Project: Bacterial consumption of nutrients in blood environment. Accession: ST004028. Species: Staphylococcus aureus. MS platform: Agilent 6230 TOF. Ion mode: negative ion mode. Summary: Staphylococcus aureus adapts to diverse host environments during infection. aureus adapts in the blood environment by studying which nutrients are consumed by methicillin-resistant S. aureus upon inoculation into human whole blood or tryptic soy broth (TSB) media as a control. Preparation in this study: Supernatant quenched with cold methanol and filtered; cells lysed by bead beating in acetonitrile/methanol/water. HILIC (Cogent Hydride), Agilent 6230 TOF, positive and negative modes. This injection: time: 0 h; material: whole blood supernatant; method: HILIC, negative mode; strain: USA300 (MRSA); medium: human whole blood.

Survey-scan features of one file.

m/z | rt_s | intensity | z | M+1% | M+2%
288.875 | 91 | 4.4e4 | - | - | -
128.034 | 92 | 2.3e6 | 1 | 7 | 1
164.010 | 92 | 2.0e6 | - | - | -
134.875 | 92 | 8.3e5 | - | - | -
257.076 | 92 | 7.4e5 | 1 | 12 | -
132.867 | 92 | 7.3e5 | - | - | -
166.008 | 92 | 6.9e5 | - | - | -
167.019 | 92 | 5.2e5 | 1 | 9 | -
136.860 | 92 | 3.2e5 | - | - | -
202.996 | 92 | 2.2e5 | 1 | 8 | 37
296.062 | 92 | 1.8e5 | - | - | -
370.159 | 92 | 9.7e4 | - | - | -
376.162 | 92 | 9.6e4 | - | - | -
242.029 | 92 | 7.6e4 | - | - | -
357.032 | 92 | 7.1e4 | - | - | -
303.057 | 92 | 6.8e4 | - | - | -
409.145 | 92 | 6.0e4 | 1 | 31 | -
178.838 | 92 | 5.1e4 | - | - | -
378.153 | 92 | 4.6e4 | - | - | -
290.872 | 92 | 4.3e4 | - | - | -
146.043 | 93 | 9.7e4 | - | - | -
356.144 | 93 | 9.7e4 | - | - | -
226.016 | 93 | 8.7e4 | - | - | -
295.052 | 93 | 8.2e4 | - | - | -
182.022 | 93 | 5.5e4 | - | - | -
297.060 | 93 | 5.2e4 | - | - | -
160.840 | 94 | 9.6e4 | - | - | -
162.837 | 94 | 9.0e4 | - | - | -
455.212 | 94 | 6.0e4 | - | - | -
83.975 | 94 | 4.6e4 | - | - | -
263.079 | 95 | 6.1e5 | 1 | 13 | -
199.070 | 95 | 2.1e5 | - | - | -
427.181 | 95 | 1.1e5 | - | - | -
167.835 | 95 | 7.8e4 | - | - | -
362.146 | 95 | 7.4e4 | - | - | -
407.164 | 95 | 7.1e4 | - | - | -
399.150 | 95 | 5.0e4 | - | - | -
61.988 | 96 | 4.1e6 | - | - | -
364.126 | 96 | 2.1e5 | - | - | -
279.038 | 96 | 1.7e5 | - | - | -
